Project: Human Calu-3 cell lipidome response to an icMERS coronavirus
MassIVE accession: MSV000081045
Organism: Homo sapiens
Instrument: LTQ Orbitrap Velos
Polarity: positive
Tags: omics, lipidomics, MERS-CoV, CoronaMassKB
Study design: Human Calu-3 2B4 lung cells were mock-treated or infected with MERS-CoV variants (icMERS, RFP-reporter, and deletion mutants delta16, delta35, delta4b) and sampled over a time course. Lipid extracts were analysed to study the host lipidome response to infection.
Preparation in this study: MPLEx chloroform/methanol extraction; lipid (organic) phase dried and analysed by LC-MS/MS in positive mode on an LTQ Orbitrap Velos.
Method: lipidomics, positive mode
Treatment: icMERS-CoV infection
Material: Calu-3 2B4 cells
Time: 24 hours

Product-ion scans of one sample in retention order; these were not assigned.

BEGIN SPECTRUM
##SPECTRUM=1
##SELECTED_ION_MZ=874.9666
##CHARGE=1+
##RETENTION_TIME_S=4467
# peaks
- 184.0733 (32)
- 296.3305 (14)
- 324.3624 (16)
- 352.3939 (30)
- 548.6132 (13)
- 562.6279 (199)
- 566.6246 (21)
- 590.6595 (115)
- 594.6559 (10)
- 618.6910 (129)
- 646.7220 (45)
- 856.9567 (161)
- 857.9607 (12)
- 874.9674 (1000)
END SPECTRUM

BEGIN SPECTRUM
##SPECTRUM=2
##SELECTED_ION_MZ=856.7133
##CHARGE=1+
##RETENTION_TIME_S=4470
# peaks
- 183.9882 (1000)
- 592.5854 (44)
- 604.7245 (22)
- 660.9043 (21)
- 673.8492 (22)
- 801.1432 (31)
- 838.0295 (47)
- 839.0018 (150)
END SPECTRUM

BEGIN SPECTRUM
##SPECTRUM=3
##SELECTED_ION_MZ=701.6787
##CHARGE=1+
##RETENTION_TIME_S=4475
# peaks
- 219.2162 (89)
- 233.1658 (80)
- 247.2812 (90)
- 289.3009 (78)
- 293.2592 (73)
- 307.2859 (91)
- 317.3698 (73)
- 351.3793 (74)
- 363.4348 (123)
- 373.4131 (540)
- 391.4176 (956)
- 401.4451 (659)
- 419.4241 (1000)
- 683.5994 (182)
END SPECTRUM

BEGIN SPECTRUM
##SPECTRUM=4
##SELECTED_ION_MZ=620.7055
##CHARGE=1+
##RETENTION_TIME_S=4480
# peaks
- 620.9458 (1000)
END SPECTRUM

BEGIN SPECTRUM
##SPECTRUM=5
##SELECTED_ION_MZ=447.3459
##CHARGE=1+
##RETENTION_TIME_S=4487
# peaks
- 85.0385 (186)
- 99.0344 (161)
- 141.0665 (702)
- 148.9810 (43)
- 289.1080 (1000)
- 307.1855 (291)
- 429.4157 (36)
- 431.2365 (26)
END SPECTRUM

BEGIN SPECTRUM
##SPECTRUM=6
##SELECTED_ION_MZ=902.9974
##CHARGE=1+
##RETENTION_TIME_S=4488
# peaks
- 211.1816 (36)
- 370.4421 (33)
- 577.6637 (29)
- 601.6788 (63)
- 603.5839 (567)
- 605.7373 (25)
- 629.8115 (30)
- 646.8436 (26)
- 666.8946 (31)
- 843.6870 (42)
- 884.3611 (96)
- 885.2432 (326)
- 886.0155 (1000)
- 893.8294 (26)
END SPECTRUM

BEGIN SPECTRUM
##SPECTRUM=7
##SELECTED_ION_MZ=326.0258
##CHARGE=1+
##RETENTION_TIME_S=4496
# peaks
- 222.9942 (31)
- 223.9778 (46)
- 224.9788 (573)
- 233.0360 (22)
- 266.0053 (398)
- 266.9894 (1000)
END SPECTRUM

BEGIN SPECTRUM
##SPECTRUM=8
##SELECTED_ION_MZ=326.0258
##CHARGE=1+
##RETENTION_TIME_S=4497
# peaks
- 207.0181 (31)
- 209.1978 (33)
- 224.1709 (39)
- 250.9820 (79)
- 252.1662 (63)
- 265.2654 (77)
- 266.0723 (1000)
- 267.0628 (606)
- 268.2001 (37)
- 280.3180 (82)
- 281.2165 (28)
- 285.1935 (29)
- 308.3337 (454)
- 309.3165 (133)
END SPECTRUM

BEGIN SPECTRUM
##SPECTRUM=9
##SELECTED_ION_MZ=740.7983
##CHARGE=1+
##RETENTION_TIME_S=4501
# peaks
- 739.7885 (107)
- 740.5283 (9)
- 740.7993 (1000)
END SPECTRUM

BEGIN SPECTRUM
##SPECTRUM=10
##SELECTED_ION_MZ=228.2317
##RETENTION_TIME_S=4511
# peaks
- 114.0281 (46)
- 128.1017 (353)
- 168.1214 (200)
- 169.2104 (72)
- 170.1569 (181)
- 175.1708 (49)
- 182.2066 (42)
- 186.1562 (97)
- 192.2369 (104)
- 193.2494 (95)
- 200.1048 (44)
- 210.2043 (417)
- 211.1853 (266)
- 228.2349 (1000)
END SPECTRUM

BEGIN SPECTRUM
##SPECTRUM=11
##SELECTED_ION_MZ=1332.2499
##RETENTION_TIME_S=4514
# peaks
- 395.4744 (64)
- 463.3864 (54)
- 477.5173 (57)
- 543.4913 (52)
- 551.6207 (55)
- 660.6063 (71)
- 695.6245 (74)
- 749.8776 (53)
- 750.8707 (54)
- 1272.4069 (60)
- 1313.4260 (189)
- 1314.4968 (349)
- 1315.3038 (1000)
- 1315.9093 (56)
END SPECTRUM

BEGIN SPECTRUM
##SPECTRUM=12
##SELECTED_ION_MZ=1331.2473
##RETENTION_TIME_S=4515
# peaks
- 407.4137 (46)
- 531.5329 (39)
- 551.6090 (37)
- 613.6666 (40)
- 619.6964 (36)
- 681.7891 (51)
- 803.8674 (38)
- 817.8038 (36)
- 891.9875 (51)
- 953.9212 (46)
- 1022.0525 (82)
- 1122.0251 (41)
- 1312.7605 (42)
- 1314.2565 (1000)
END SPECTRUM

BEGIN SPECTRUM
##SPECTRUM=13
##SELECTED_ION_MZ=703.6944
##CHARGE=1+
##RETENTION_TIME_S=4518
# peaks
- 169.1814 (90)
- 183.2252 (92)
- 183.9929 (1000)
- 253.2972 (91)
- 307.2758 (97)
- 339.4042 (185)
- 340.4048 (270)
- 351.3367 (96)
- 364.2517 (922)
- 365.3947 (940)
- 605.6473 (103)
- 643.8191 (106)
- 685.6547 (790)
- 686.5664 (182)
END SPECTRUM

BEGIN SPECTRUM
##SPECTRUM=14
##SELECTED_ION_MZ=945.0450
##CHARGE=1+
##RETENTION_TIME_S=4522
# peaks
- 225.2795 (25)
- 323.2646 (29)
- 645.7112 (33)
- 662.8442 (21)
- 671.8904 (21)
- 782.6688 (50)
- 783.6644 (25)
- 885.1173 (21)
- 909.8402 (23)
- 926.0665 (61)
- 927.0064 (233)
- 928.0469 (1000)
- 928.7505 (22)
END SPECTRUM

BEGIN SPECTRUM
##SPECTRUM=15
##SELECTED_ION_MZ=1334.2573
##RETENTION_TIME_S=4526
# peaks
- 405.4652 (208)
- 656.8268 (209)
- 747.6339 (205)
- 751.7636 (223)
- 1034.9384 (166)
- 1121.5842 (166)
- 1216.4117 (220)
- 1218.1385 (158)
- 1273.5654 (177)
- 1274.3431 (423)
- 1275.5511 (244)
- 1276.5094 (343)
- 1316.0138 (1000)
- 1317.2859 (943)
END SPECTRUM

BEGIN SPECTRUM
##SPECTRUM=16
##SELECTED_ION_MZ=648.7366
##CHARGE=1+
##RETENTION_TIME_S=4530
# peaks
- 648.9266 (1000)
END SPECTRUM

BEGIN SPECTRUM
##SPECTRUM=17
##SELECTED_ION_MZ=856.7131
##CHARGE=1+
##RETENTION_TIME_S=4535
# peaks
- 183.9596 (1000)
- 184.9834 (26)
- 600.6121 (21)
- 796.2475 (34)
- 797.3979 (35)
- 820.7582 (28)
- 838.7675 (86)
- 839.6219 (30)
END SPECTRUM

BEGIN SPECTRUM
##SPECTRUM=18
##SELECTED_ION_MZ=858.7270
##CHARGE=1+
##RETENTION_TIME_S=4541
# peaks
- 183.9558 (1000)
- 185.0261 (28)
- 594.6429 (36)
- 675.8900 (30)
- 798.7923 (31)
- 799.6300 (33)
- 840.4308 (53)
- 841.2857 (70)
END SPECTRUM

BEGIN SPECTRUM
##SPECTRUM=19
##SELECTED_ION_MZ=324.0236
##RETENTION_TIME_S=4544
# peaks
- 212.1807 (111)
- 226.2589 (85)
- 250.2452 (77)
- 264.0126 (671)
- 264.9928 (782)
- 266.0286 (266)
- 267.1754 (62)
- 278.3285 (88)
- 281.1798 (63)
- 282.2733 (122)
- 295.3012 (74)
- 296.3665 (86)
- 306.3130 (1000)
- 307.2999 (362)
END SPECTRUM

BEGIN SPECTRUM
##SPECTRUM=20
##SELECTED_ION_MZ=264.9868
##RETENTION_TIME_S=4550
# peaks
- 95.0852 (25)
- 97.1008 (24)
- 109.1017 (24)
- 121.1011 (21)
- 135.1162 (25)
- 149.1329 (26)
- 221.9929 (102)
- 222.9769 (1000)
- 223.9781 (845)
- 224.9789 (432)
- 247.2419 (96)
- 247.9731 (25)
- 248.9731 (20)
- 264.9868 (777)
END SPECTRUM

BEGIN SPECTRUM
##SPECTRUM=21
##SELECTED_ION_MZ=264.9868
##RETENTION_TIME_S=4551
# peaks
- 95.1308 (87)
- 109.0227 (74)
- 135.0778 (83)
- 137.0730 (49)
- 151.1295 (81)
- 163.1241 (94)
- 165.0038 (47)
- 166.9408 (48)
- 177.1792 (78)
- 205.2050 (61)
- 207.1019 (50)
- 223.1659 (50)
- 247.1750 (1000)
- 248.2197 (82)
END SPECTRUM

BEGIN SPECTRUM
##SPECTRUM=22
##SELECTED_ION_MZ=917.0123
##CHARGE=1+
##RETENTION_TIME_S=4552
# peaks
- 309.3046 (131)
- 357.3148 (90)
- 494.0677 (93)
- 617.7335 (135)
- 660.4846 (89)
- 783.3329 (105)
- 819.7084 (100)
- 856.8341 (198)
- 857.8359 (187)
- 882.7790 (85)
- 886.8872 (86)
- 898.9965 (869)
- 899.9169 (1000)
- 900.7347 (124)
END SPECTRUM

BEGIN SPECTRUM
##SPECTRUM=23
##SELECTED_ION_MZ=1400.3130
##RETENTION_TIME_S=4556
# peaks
- 381.4507 (40)
- 545.7849 (39)
- 613.8436 (100)
- 735.8927 (62)
- 756.0978 (41)
- 1091.1791 (57)
- 1159.4211 (43)
- 1165.2388 (74)
- 1227.2491 (134)
- 1232.5175 (40)
- 1300.3546 (57)
- 1301.4008 (77)
- 1382.5189 (411)
- 1383.4481 (1000)
END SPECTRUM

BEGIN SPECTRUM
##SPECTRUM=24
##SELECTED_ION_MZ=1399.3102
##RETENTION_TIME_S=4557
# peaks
- 341.3858 (59)
- 619.7052 (53)
- 667.6852 (41)
- 705.7328 (46)
- 817.8658 (84)
- 823.9679 (42)
- 849.9873 (58)
- 917.9755 (66)
- 953.9088 (43)
- 1096.1265 (45)
- 1144.1212 (44)
- 1232.4622 (49)
- 1300.2570 (53)
- 1382.4106 (1000)
END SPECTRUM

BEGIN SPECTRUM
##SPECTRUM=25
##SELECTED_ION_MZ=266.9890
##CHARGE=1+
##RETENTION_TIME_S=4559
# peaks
- 123.0207 (149)
- 161.0390 (51)
- 169.0439 (329)
- 203.1776 (178)
- 207.1599 (223)
- 209.0763 (135)
- 211.1447 (72)
- 221.1906 (118)
- 225.1718 (91)
- 231.2629 (75)
- 239.2126 (56)
- 248.2450 (143)
- 249.2453 (1000)
- 250.1692 (152)
END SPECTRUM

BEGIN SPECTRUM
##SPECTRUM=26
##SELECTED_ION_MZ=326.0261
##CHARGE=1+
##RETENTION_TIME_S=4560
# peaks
- 251.1690 (79)
- 265.2584 (89)
- 266.0544 (1000)
- 267.0474 (595)
- 268.1541 (75)
- 269.2857 (68)
- 282.2954 (40)
- 283.1366 (64)
- 284.2232 (62)
- 291.0188 (83)
- 299.1868 (42)
- 307.0302 (127)
- 308.2194 (579)
- 309.3194 (170)
END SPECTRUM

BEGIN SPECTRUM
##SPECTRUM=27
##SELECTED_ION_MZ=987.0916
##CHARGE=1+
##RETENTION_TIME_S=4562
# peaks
- 577.6299 (65)
- 603.5944 (96)
- 687.8480 (309)
- 716.6123 (68)
- 763.5544 (71)
- 783.0098 (70)
- 809.8785 (84)
- 901.9091 (85)
- 912.9728 (84)
- 927.6472 (102)
- 967.7855 (68)
- 969.1605 (457)
- 970.1113 (1000)
- 974.7173 (149)
END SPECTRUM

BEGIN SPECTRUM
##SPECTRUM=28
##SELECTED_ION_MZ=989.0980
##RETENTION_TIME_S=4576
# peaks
- 541.9272 (133)
- 577.6812 (135)
- 603.6535 (293)
- 605.6412 (310)
- 687.7030 (280)
- 689.7549 (1000)
- 797.0639 (121)
- 816.7338 (117)
- 892.1450 (112)
- 954.2613 (142)
- 971.0071 (412)
- 971.9775 (489)
- 973.1761 (115)
- 980.0547 (134)
END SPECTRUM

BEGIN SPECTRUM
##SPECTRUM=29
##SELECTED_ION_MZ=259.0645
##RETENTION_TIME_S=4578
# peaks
- 133.0639 (165)
- 137.1382 (120)
- 139.1604 (153)
- 144.0559 (85)
- 158.1818 (109)
- 177.2171 (198)
- 189.2065 (97)
- 199.1096 (92)
- 201.0627 (80)
- 203.1550 (81)
- 217.1595 (387)
- 218.0949 (99)
- 227.1817 (137)
- 241.2517 (1000)
END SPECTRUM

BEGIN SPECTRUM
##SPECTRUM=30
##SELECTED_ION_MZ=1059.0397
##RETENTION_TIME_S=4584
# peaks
- 498.5038 (135)
- 703.5184 (111)
- 760.0782 (187)
- 770.9613 (116)
- 785.9175 (135)
- 826.8923 (114)
- 965.8418 (109)
- 974.2537 (255)
- 999.2556 (134)
- 1001.0743 (121)
- 1031.2417 (150)
- 1040.4807 (171)
- 1041.5541 (886)
- 1042.3588 (1000)
END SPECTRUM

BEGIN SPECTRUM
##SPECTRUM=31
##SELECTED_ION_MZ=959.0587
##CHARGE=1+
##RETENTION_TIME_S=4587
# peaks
- 307.2304 (75)
- 574.5062 (72)
- 576.6389 (101)
- 577.6412 (101)
- 603.7626 (148)
- 605.8448 (96)
- 659.7414 (158)
- 701.6581 (79)
- 773.0701 (80)
- 882.0036 (80)
- 917.1029 (98)
- 924.2025 (92)
- 940.9790 (286)
- 942.0293 (1000)
END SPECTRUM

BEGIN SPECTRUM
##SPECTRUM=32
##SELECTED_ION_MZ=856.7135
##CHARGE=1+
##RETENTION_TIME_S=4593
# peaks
- 184.0135 (1000)
- 504.5283 (21)
- 573.5605 (32)
- 592.7114 (52)
- 599.7617 (31)
- 616.7248 (21)
- 673.8815 (23)
- 796.7769 (49)
- 797.6201 (32)
- 813.7757 (30)
- 839.0147 (28)
- 839.9014 (40)
END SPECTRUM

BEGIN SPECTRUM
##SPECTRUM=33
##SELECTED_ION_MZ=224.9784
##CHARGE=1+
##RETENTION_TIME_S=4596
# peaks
- 109.1324 (77)
- 149.1234 (53)
- 151.0518 (152)
- 161.0634 (53)
- 165.0546 (172)
- 168.1950 (98)
- 179.1234 (364)
- 181.0900 (82)
- 182.1760 (102)
- 183.1613 (248)
- 189.1095 (99)
- 197.2058 (56)
- 207.1973 (1000)
- 208.1137 (367)
END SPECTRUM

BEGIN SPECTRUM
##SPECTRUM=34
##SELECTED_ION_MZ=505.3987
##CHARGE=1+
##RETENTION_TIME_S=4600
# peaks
- 359.4299 (64)
- 364.3304 (78)
- 375.4329 (85)
- 420.1296 (78)
- 439.5109 (71)
- 445.3702 (215)
- 446.2690 (82)
- 447.3472 (110)
- 459.4848 (64)
- 461.3727 (58)
- 469.3616 (123)
- 487.4835 (1000)
- 488.5041 (335)
- 497.1298 (251)
END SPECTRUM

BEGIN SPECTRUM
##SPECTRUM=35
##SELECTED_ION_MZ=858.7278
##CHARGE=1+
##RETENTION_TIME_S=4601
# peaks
- 183.9774 (1000)
- 185.0410 (45)
- 574.1996 (26)
- 594.8426 (54)
- 602.5313 (26)
- 798.8644 (25)
- 800.8786 (31)
- 840.8545 (87)
- 841.8052 (30)
END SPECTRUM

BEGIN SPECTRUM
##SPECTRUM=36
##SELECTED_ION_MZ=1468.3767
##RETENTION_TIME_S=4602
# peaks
- 426.4142 (203)
- 558.6572 (163)
- 576.5649 (223)
- 585.6665 (125)
- 613.7488 (189)
- 736.7151 (149)
- 932.1687 (144)
- 943.1714 (126)
- 1210.8495 (131)
- 1260.7402 (178)
- 1272.7998 (125)
- 1395.3412 (160)
- 1450.7018 (333)
- 1451.4021 (1000)
END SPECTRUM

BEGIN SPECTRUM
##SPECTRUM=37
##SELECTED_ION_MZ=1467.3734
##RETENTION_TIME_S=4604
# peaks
- 353.4138 (223)
- 557.4077 (247)
- 590.5213 (266)
- 599.6709 (218)
- 617.5833 (228)
- 803.8534 (218)
- 862.7661 (218)
- 878.1194 (673)
- 905.9861 (227)
- 942.2499 (322)
- 1144.1044 (207)
- 1402.6171 (338)
- 1407.7083 (474)
- 1450.5392 (1000)
END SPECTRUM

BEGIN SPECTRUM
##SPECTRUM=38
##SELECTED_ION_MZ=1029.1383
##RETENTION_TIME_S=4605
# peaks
- 308.1317 (64)
- 706.9175 (63)
- 713.6152 (61)
- 746.4271 (77)
- 828.7946 (63)
- 866.7130 (140)
- 927.4592 (78)
- 929.7308 (65)
- 968.8939 (214)
- 971.2917 (102)
- 993.4847 (75)
- 994.1454 (77)
- 1011.1645 (231)
- 1012.2383 (1000)
END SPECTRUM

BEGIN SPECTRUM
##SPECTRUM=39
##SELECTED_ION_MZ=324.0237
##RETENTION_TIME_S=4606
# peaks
- 167.1585 (84)
- 210.1559 (62)
- 236.2626 (64)
- 261.3180 (82)
- 264.0314 (965)
- 265.0300 (1000)
- 266.1184 (223)
- 267.1894 (64)
- 268.3175 (111)
- 278.2643 (127)
- 282.1123 (121)
- 288.2836 (79)
- 289.3497 (60)
- 307.3672 (367)
END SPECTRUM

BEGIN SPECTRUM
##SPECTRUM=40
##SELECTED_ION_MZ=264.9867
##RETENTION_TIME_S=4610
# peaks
- 97.1011 (25)
- 221.9929 (89)
- 222.9770 (1000)
- 223.9782 (891)
- 224.9789 (396)
- 247.2421 (87)
- 247.9711 (29)
- 248.9734 (22)
- 264.9868 (800)
END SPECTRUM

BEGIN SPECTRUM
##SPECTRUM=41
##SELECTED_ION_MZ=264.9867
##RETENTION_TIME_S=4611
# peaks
- 97.0788 (40)
- 109.1374 (56)
- 123.1369 (80)
- 125.0103 (42)
- 135.0857 (72)
- 137.0892 (54)
- 149.1079 (64)
- 150.9025 (80)
- 163.1311 (40)
- 205.1068 (95)
- 207.1353 (44)
- 229.1609 (67)
- 247.1711 (1000)
- 248.0519 (45)
END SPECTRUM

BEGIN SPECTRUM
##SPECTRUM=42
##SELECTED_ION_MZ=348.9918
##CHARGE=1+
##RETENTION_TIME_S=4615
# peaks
- 122.8878 (69)
- 179.0760 (68)
- 195.1216 (89)
- 206.9131 (92)
- 245.1360 (56)
- 247.2177 (76)
- 265.0215 (98)
- 287.3235 (69)
- 289.1215 (178)
- 291.1457 (104)
- 307.2155 (80)
- 321.2725 (78)
- 331.2428 (1000)
- 332.3355 (79)
END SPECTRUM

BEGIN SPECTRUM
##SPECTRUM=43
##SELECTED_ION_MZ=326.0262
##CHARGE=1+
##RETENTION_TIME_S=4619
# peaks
- 249.2484 (41)
- 253.3156 (33)
- 264.2143 (25)
- 265.1898 (28)
- 266.0389 (1000)
- 267.0402 (606)
- 268.1935 (45)
- 270.2979 (30)
- 281.2986 (38)
- 284.2843 (88)
- 289.7988 (41)
- 296.3145 (29)
- 307.3110 (132)
- 308.2818 (440)
END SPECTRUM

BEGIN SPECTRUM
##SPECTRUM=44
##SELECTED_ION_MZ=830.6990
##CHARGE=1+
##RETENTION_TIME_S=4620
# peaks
- 184.0031 (1000)
- 185.0914 (29)
- 506.6882 (52)
- 562.7278 (32)
- 590.7241 (82)
- 689.7807 (81)
- 770.8688 (53)
- 812.3102 (28)
- 813.0726 (40)
- 813.9235 (52)
- 823.1425 (32)
END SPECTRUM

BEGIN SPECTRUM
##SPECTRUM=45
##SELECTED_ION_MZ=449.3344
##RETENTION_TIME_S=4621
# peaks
- 99.1360 (117)
- 141.1675 (331)
- 142.1107 (352)
- 290.1525 (539)
- 291.1884 (548)
- 308.2233 (148)
- 309.2184 (147)
- 365.2147 (115)
- 389.3685 (203)
- 390.4686 (117)
- 391.2821 (177)
- 413.3675 (104)
- 431.4791 (1000)
- 432.4284 (267)
END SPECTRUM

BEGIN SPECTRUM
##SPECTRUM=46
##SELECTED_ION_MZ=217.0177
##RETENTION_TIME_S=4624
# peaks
- 114.9943 (86)
- 147.1431 (61)
- 155.1589 (761)
- 155.9608 (48)
- 157.0562 (1000)
- 158.0511 (332)
- 159.2037 (96)
- 171.1250 (56)
- 173.1056 (664)
- 174.0630 (91)
- 175.1343 (208)
- 189.0843 (73)
- 199.1428 (804)
- 200.1761 (98)
END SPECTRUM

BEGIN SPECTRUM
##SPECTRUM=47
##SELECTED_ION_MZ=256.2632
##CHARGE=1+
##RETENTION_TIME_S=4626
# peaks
- 137.0519 (23)
- 166.9737 (14)
- 179.2161 (27)
- 180.1283 (19)
- 196.0645 (58)
- 197.1439 (14)
- 210.1465 (19)
- 214.0457 (41)
- 215.1254 (24)
- 220.0546 (13)
- 221.1568 (46)
- 238.2179 (146)
- 239.1860 (105)
- 256.2614 (1000)
END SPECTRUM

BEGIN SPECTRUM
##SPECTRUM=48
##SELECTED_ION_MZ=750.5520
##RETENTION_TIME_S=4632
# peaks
- 361.2495 (192)
- 364.2643 (1000)
- 365.3979 (60)
- 387.3500 (490)
- 390.3940 (586)
- 392.4210 (232)
- 609.6815 (82)
- 690.5598 (80)
- 693.0679 (55)
- 707.6368 (195)
- 715.1545 (66)
- 732.5744 (388)
- 733.5149 (126)
- 741.9021 (44)
END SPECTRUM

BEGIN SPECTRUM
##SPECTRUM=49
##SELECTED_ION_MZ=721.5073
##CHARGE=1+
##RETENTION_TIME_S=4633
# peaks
- 184.1248 (405)
- 338.1896 (182)
- 520.9107 (205)
- 550.7533 (159)
- 623.5544 (183)
- 645.3832 (203)
- 661.6910 (234)
- 663.9962 (205)
- 679.6890 (235)
- 702.9458 (460)
- 703.7775 (1000)
- 704.6399 (255)
- 705.6654 (180)
- 713.0498 (187)
END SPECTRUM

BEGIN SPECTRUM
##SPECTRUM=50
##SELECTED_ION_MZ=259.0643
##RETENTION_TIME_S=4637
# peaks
- 132.1516 (125)
- 151.1689 (121)
- 157.0044 (135)
- 159.0614 (126)
- 163.1609 (230)
- 171.0922 (261)
- 175.0986 (140)
- 177.0858 (189)
- 198.9998 (385)
- 201.1954 (255)
- 217.0349 (666)
- 224.1067 (150)
- 241.2752 (1000)
- 242.2598 (497)
END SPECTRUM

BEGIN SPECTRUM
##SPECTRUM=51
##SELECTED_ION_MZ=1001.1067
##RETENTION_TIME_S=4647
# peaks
- 385.4270 (129)
- 695.8719 (99)
- 733.7969 (141)
- 744.7977 (144)
- 840.0864 (107)
- 867.2983 (137)
- 906.5417 (201)
- 936.2371 (144)
- 940.8715 (277)
- 957.2294 (180)
- 965.7548 (250)
- 975.0486 (97)
- 983.1447 (1000)
- 984.0573 (355)
END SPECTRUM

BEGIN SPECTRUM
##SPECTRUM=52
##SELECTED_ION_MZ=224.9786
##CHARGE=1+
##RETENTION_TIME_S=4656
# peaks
- 123.0652 (97)
- 124.9417 (67)
- 151.0493 (89)
- 161.0885 (51)
- 165.0365 (116)
- 168.1271 (92)
- 169.1002 (48)
- 179.0948 (137)
- 183.1713 (194)
- 189.0697 (84)
- 197.1361 (83)
- 207.0667 (1000)
- 208.1208 (106)
- 209.1967 (58)
END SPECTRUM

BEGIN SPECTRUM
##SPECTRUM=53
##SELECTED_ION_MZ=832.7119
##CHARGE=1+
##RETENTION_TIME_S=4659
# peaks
- 184.0031 (1000)
- 184.9584 (85)
- 281.0846 (55)
- 300.3190 (174)
- 355.0458 (444)
- 356.1469 (134)
- 429.1234 (74)
- 503.2000 (104)
- 747.6013 (32)
- 772.7491 (49)
- 773.7616 (89)
- 774.6280 (39)
- 814.9226 (160)
- 815.8527 (124)
END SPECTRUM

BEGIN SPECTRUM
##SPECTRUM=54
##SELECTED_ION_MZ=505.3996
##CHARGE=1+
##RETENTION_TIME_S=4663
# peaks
- 337.2235 (49)
- 375.2531 (51)
- 417.3087 (56)
- 431.3213 (72)
- 445.2251 (109)
- 446.3542 (54)
- 447.2895 (164)
- 461.2307 (98)
- 469.2559 (108)
- 487.4312 (1000)
- 488.4099 (307)
- 489.4658 (66)
- 496.7751 (222)
- 497.4758 (129)
END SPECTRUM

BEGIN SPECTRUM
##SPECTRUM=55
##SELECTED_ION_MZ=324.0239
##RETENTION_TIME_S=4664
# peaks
- 236.2151 (71)
- 262.2986 (39)
- 264.1149 (732)
- 264.9926 (1000)
- 266.0701 (172)
- 268.2436 (42)
- 277.2754 (52)
- 278.3392 (46)
- 282.0989 (119)
- 288.1978 (93)
- 289.1889 (39)
- 296.3047 (51)
- 306.2333 (436)
- 307.1616 (270)
END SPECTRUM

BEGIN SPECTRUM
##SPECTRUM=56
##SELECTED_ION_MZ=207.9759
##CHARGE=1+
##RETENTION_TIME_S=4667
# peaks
- 96.0716 (145)
- 110.0380 (117)
- 116.0854 (375)
- 148.8919 (83)
- 151.1435 (234)
- 152.0945 (268)
- 163.1383 (125)
- 164.1463 (159)
- 166.0936 (1000)
- 166.9809 (274)
- 189.2437 (200)
- 190.1607 (690)
- 191.1301 (452)
- 191.8785 (323)
END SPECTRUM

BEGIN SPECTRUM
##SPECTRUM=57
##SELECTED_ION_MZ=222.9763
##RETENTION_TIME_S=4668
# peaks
- 95.0233 (49)
- 147.1256 (53)
- 149.1359 (91)
- 163.1071 (167)
- 165.1093 (64)
- 165.9726 (46)
- 177.1757 (84)
- 181.1896 (154)
- 182.0423 (207)
- 195.1340 (67)
- 205.1332 (1000)
- 206.1975 (192)
- 207.0265 (185)
- 209.0307 (51)
END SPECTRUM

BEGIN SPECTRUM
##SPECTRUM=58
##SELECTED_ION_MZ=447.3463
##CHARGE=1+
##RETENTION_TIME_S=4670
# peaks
- 85.0370 (209)
- 99.0179 (175)
- 141.0055 (701)
- 148.8929 (60)
- 289.0586 (1000)
- 307.1225 (333)
- 429.3957 (42)
- 431.1144 (25)
END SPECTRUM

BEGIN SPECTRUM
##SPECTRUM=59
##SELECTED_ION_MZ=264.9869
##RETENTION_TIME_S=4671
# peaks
- 221.9929 (69)
- 222.9768 (1000)
- 223.9780 (765)
- 224.9788 (297)
- 247.2425 (42)
- 264.9868 (788)
END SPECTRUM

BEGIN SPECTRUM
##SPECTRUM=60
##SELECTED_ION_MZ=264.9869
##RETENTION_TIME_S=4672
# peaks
- 123.0799 (62)
- 125.0710 (41)
- 135.0399 (61)
- 137.0641 (50)
- 149.1296 (74)
- 151.0588 (35)
- 177.1413 (38)
- 181.0321 (60)
- 205.1018 (90)
- 207.0999 (64)
- 223.1454 (92)
- 246.2542 (73)
- 247.1730 (1000)
- 248.1248 (57)
END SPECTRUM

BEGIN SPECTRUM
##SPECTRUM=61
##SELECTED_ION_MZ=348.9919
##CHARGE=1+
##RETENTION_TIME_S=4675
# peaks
- 118.1176 (491)
- 123.1177 (494)
- 156.1652 (478)
- 156.1756 (498)
- 182.1542 (520)
- 209.2509 (584)
- 288.9846 (1000)
- 309.3195 (506)
- 322.1168 (488)
- 324.2432 (523)
END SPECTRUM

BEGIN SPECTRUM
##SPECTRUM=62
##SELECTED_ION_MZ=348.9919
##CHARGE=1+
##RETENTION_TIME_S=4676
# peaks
- 120.9680 (88)
- 166.9520 (71)
- 195.0569 (88)
- 243.2809 (79)
- 252.1222 (107)
- 253.2157 (108)
- 261.1165 (91)
- 289.1368 (231)
- 291.0331 (190)
- 305.1617 (89)
- 307.2112 (172)
- 313.2837 (127)
- 331.2258 (1000)
- 332.2033 (159)
END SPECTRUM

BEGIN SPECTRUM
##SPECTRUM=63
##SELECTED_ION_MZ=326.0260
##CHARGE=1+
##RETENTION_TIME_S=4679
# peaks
- 222.9937 (33)
- 223.9779 (34)
- 224.9789 (325)
- 266.0053 (409)
- 266.9894 (1000)
END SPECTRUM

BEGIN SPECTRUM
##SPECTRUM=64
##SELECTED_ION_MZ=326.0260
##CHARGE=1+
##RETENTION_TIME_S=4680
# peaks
- 139.0923 (27)
- 244.0343 (28)
- 263.2707 (28)
- 265.9973 (1000)
- 267.0305 (549)
- 268.2608 (43)
- 273.2581 (33)
- 284.3120 (75)
- 290.2275 (45)
- 291.2820 (27)
- 298.0778 (58)
- 307.3362 (49)
- 308.3318 (312)
- 309.3168 (135)
END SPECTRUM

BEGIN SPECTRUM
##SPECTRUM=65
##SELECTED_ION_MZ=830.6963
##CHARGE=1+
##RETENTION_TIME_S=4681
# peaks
- 183.9962 (1000)
- 689.8367 (59)
- 770.7532 (24)
- 771.7914 (70)
- 787.7478 (26)
- 812.9182 (75)
- 813.8721 (29)
END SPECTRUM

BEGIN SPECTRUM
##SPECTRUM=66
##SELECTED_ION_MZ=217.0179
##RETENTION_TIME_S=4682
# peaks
- 59.0808 (220)
- 111.0513 (97)
- 115.1387 (65)
- 121.0985 (55)
- 155.0872 (583)
- 157.0085 (1000)
- 157.9431 (122)
- 158.9946 (85)
- 171.0209 (71)
- 173.0974 (735)
- 173.7849 (80)
- 189.2283 (75)
- 199.1448 (717)
- 200.1174 (126)
END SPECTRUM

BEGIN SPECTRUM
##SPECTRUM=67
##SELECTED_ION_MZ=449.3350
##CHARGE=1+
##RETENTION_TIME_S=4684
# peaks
- 142.1529 (259)
- 179.0384 (67)
- 289.2427 (247)
- 290.1721 (319)
- 291.1602 (349)
- 308.2967 (128)
- 309.2361 (212)
- 389.1988 (235)
- 391.2263 (314)
- 403.4431 (68)
- 405.4090 (82)
- 413.4959 (77)
- 431.3694 (1000)
- 432.4400 (198)
END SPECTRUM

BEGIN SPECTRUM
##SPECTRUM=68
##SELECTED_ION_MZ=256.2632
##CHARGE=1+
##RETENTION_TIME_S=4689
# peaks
- 99.1374 (59)
- 112.9731 (58)
- 136.9416 (91)
- 156.0358 (59)
- 180.0974 (128)
- 182.1471 (137)
- 184.0911 (64)
- 196.1060 (363)
- 197.1313 (193)
- 199.2089 (72)
- 213.2166 (107)
- 214.1900 (213)
- 238.1470 (1000)
- 239.1625 (776)
END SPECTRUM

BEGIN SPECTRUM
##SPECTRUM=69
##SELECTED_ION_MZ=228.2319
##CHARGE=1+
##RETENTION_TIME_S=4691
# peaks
- 83.9940 (65)
- 88.0737 (91)
- 128.0290 (659)
- 153.0974 (101)
- 168.1454 (139)
- 169.1461 (121)
- 170.1075 (268)
- 175.1152 (83)
- 183.1990 (87)
- 186.1662 (281)
- 187.2263 (125)
- 193.1841 (224)
- 210.1634 (1000)
- 211.1920 (296)
END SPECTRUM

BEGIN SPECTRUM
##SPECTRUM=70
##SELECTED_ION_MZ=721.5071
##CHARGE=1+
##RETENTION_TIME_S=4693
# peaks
- 184.0319 (688)
- 579.6907 (152)
- 580.7787 (311)
- 616.1520 (150)
- 623.7383 (181)
- 635.6935 (148)
- 636.4709 (133)
- 661.0404 (169)
- 661.6863 (408)
- 663.4783 (336)
- 668.7946 (248)
- 679.6465 (327)
- 703.7256 (1000)
- 704.6588 (342)
END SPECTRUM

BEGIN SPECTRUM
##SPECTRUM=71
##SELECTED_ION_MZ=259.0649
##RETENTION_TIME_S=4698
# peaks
- 114.8498 (168)
- 156.9672 (267)
- 159.0621 (142)
- 175.0757 (145)
- 177.0522 (178)
- 185.0583 (201)
- 189.1449 (215)
- 199.0406 (334)
- 201.1567 (139)
- 203.1873 (140)
- 217.0827 (482)
- 224.0923 (168)
- 241.1385 (1000)
- 242.1687 (474)
END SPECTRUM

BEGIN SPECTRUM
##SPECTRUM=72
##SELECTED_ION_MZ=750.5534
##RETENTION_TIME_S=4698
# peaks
- 119.0856 (65)
- 164.0092 (116)
- 164.8556 (55)
- 184.0728 (242)
- 185.0772 (89)
- 205.2090 (58)
- 359.2590 (139)
- 361.2738 (375)
- 364.2602 (189)
- 387.2891 (1000)
- 390.2776 (134)
- 590.3370 (67)
- 707.4987 (229)
- 750.5433 (81)
END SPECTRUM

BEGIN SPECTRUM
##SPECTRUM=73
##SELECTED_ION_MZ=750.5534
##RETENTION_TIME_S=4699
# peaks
- 361.3707 (166)
- 364.3074 (1000)
- 365.3791 (55)
- 387.3371 (487)
- 390.3625 (891)
- 392.4315 (257)
- 510.4191 (51)
- 609.6615 (103)
- 626.6528 (61)
- 692.1489 (54)
- 693.0873 (46)
- 707.5762 (310)
- 708.4004 (57)
- 732.7274 (370)
END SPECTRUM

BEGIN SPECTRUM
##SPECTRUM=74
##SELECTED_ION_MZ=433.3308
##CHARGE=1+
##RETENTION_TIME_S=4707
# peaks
- 85.0771 (337)
- 127.0376 (522)
- 141.0036 (584)
- 149.0728 (266)
- 275.2260 (682)
- 289.2383 (569)
- 293.2539 (194)
- 307.2719 (261)
- 320.9782 (1000)
- 322.9606 (785)
- 373.1640 (188)
- 375.2710 (254)
- 415.4764 (947)
- 416.4034 (645)
END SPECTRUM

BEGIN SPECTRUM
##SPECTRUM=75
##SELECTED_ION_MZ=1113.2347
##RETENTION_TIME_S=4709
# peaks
- 253.2055 (143)
- 345.0975 (169)
- 505.6021 (139)
- 979.7488 (154)
- 1009.9322 (191)
- 1011.9923 (145)
- 1016.9643 (218)
- 1053.0254 (438)
- 1055.6641 (182)
- 1077.6265 (220)
- 1078.3507 (201)
- 1081.0359 (239)
- 1095.1416 (583)
- 1096.0990 (1000)
END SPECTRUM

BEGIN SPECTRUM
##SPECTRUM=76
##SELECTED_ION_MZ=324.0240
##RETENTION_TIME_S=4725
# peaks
- 154.0840 (50)
- 180.1140 (99)
- 209.0434 (88)
- 237.1023 (74)
- 262.1277 (60)
- 264.0150 (1000)
- 264.9651 (871)
- 266.0548 (209)
- 282.2148 (127)
- 283.0648 (65)
- 292.2740 (51)
- 305.3753 (154)
- 306.2643 (837)
- 307.2821 (305)
END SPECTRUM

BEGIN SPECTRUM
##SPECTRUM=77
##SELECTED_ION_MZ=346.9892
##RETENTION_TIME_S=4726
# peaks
- 135.0770 (61)
- 137.1078 (64)
- 175.1561 (60)
- 203.2464 (65)
- 262.0777 (94)
- 287.2034 (267)
- 289.2137 (177)
- 302.1700 (61)
- 311.2623 (70)
- 319.3815 (79)
- 328.3385 (59)
- 329.3006 (1000)
- 330.3198 (135)
- 345.2638 (153)
END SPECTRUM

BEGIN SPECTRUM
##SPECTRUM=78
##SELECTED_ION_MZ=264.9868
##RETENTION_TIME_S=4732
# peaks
- 221.9927 (67)
- 222.9768 (1000)
- 223.9780 (779)
- 224.9789 (253)
- 247.2420 (41)
- 247.9728 (22)
- 264.9868 (786)
END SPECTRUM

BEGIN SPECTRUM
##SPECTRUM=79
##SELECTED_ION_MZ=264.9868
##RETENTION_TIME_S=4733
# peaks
- 81.0540 (46)
- 95.0860 (52)
- 122.9969 (80)
- 149.0649 (62)
- 163.1016 (49)
- 165.0424 (69)
- 177.1894 (67)
- 193.1815 (43)
- 205.1237 (87)
- 206.9780 (101)
- 221.1385 (43)
- 237.2038 (77)
- 247.1872 (1000)
- 248.2150 (54)
END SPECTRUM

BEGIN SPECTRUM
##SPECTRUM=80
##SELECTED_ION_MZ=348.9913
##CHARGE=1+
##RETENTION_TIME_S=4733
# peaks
- 109.1010 (457)
- 123.1165 (463)
- 206.0558 (311)
- 245.1769 (372)
- 288.9830 (1000)
END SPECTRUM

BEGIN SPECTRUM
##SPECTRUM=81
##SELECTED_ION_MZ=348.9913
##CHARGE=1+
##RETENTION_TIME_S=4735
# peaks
- 179.0083 (86)
- 191.1764 (71)
- 195.1564 (100)
- 205.2383 (72)
- 289.2168 (175)
- 290.0552 (68)
- 302.2843 (67)
- 305.1749 (89)
- 307.1700 (230)
- 308.0186 (94)
- 321.2499 (81)
- 331.2462 (1000)
- 332.2953 (151)
- 340.1588 (132)
END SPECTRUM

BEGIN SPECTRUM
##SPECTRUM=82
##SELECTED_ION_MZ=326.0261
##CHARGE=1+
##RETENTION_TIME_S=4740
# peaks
- 222.9938 (33)
- 223.9781 (37)
- 224.9790 (348)
- 266.0055 (414)
- 266.9895 (1000)
END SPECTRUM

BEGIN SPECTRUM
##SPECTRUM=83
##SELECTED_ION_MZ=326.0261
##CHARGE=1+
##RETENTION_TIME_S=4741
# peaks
- 111.0527 (37)
- 194.1559 (36)
- 238.1785 (52)
- 251.1900 (44)
- 265.1124 (46)
- 265.9746 (1000)
- 266.9760 (732)
- 268.0077 (88)
- 283.2856 (48)
- 284.1834 (72)
- 290.3357 (46)
- 307.1151 (118)
- 308.2963 (424)
- 309.2194 (176)
END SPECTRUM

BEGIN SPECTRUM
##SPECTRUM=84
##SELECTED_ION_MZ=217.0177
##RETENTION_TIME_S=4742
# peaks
- 110.9825 (80)
- 114.1086 (51)
- 155.0757 (713)
- 155.9835 (31)
- 157.0896 (719)
- 157.9329 (141)
- 159.0198 (99)
- 173.0710 (780)
- 175.0461 (171)
- 179.9446 (53)
- 183.1281 (58)
- 183.8430 (65)
- 199.1289 (1000)
- 200.0489 (66)
END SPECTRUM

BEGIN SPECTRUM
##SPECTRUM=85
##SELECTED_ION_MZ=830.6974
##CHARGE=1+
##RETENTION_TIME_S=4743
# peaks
- 183.9595 (1000)
- 566.5807 (27)
- 668.7905 (26)
- 689.7900 (54)
- 745.8076 (27)
- 770.6869 (50)
- 771.5645 (65)
- 812.7450 (113)
- 813.6702 (22)
END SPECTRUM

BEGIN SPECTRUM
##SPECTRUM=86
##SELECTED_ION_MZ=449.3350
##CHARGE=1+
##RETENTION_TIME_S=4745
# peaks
- 85.0246 (133)
- 99.0236 (124)
- 141.1882 (428)
- 142.1768 (240)
- 289.2625 (142)
- 290.1559 (288)
- 291.2511 (566)
- 308.2657 (228)
- 309.2005 (179)
- 361.3681 (129)
- 389.2392 (375)
- 391.2673 (179)
- 431.4957 (1000)
- 432.3657 (303)
END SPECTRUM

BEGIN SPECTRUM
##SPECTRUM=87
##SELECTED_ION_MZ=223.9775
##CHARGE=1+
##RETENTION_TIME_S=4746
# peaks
- 116.0185 (479)
- 124.0482 (556)
- 138.1028 (121)
- 148.1403 (297)
- 152.1398 (211)
- 162.9624 (113)
- 164.0353 (592)
- 178.1463 (139)
- 180.1832 (121)
- 182.0796 (312)
- 183.0684 (229)
- 196.1812 (109)
- 206.2216 (1000)
- 207.1589 (526)
END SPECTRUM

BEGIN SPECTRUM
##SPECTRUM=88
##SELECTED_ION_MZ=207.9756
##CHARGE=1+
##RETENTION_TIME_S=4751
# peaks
- 93.0775 (7)
- 94.9765 (8)
- 98.0962 (8)
- 111.0914 (8)
- 137.0085 (9)
- 139.9167 (9)
- 166.0866 (18)
- 190.1244 (15)
- 207.9762 (1000)
END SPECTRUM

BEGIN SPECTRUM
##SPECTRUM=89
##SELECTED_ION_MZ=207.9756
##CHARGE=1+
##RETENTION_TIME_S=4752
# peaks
- 138.1150 (318)
- 148.1420 (475)
- 149.1589 (469)
- 150.0807 (206)
- 151.0462 (182)
- 162.1920 (136)
- 164.0641 (332)
- 165.0582 (238)
- 166.1971 (125)
- 166.9289 (415)
- 180.1671 (972)
- 189.1801 (165)
- 190.1154 (895)
- 191.0602 (1000)
END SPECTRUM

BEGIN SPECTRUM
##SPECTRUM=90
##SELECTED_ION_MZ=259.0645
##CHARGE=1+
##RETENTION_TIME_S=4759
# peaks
- 128.9932 (140)
- 152.1282 (192)
- 156.9561 (124)
- 159.0124 (158)
- 161.0690 (155)
- 163.1646 (165)
- 198.9985 (568)
- 199.7999 (165)
- 203.0194 (161)
- 216.0226 (131)
- 217.1166 (759)
- 223.1869 (167)
- 241.1229 (1000)
- 242.1265 (490)
END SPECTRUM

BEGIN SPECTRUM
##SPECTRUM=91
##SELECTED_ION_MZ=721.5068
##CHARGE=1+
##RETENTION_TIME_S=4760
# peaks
- 184.0873 (634)
- 523.2044 (192)
- 524.2544 (216)
- 535.4792 (236)
- 603.5247 (171)
- 661.4969 (836)
- 663.5066 (344)
- 677.2723 (179)
- 678.2916 (206)
- 679.5092 (460)
- 702.6844 (186)
- 703.8318 (1000)
- 704.5665 (265)
- 705.6216 (418)
END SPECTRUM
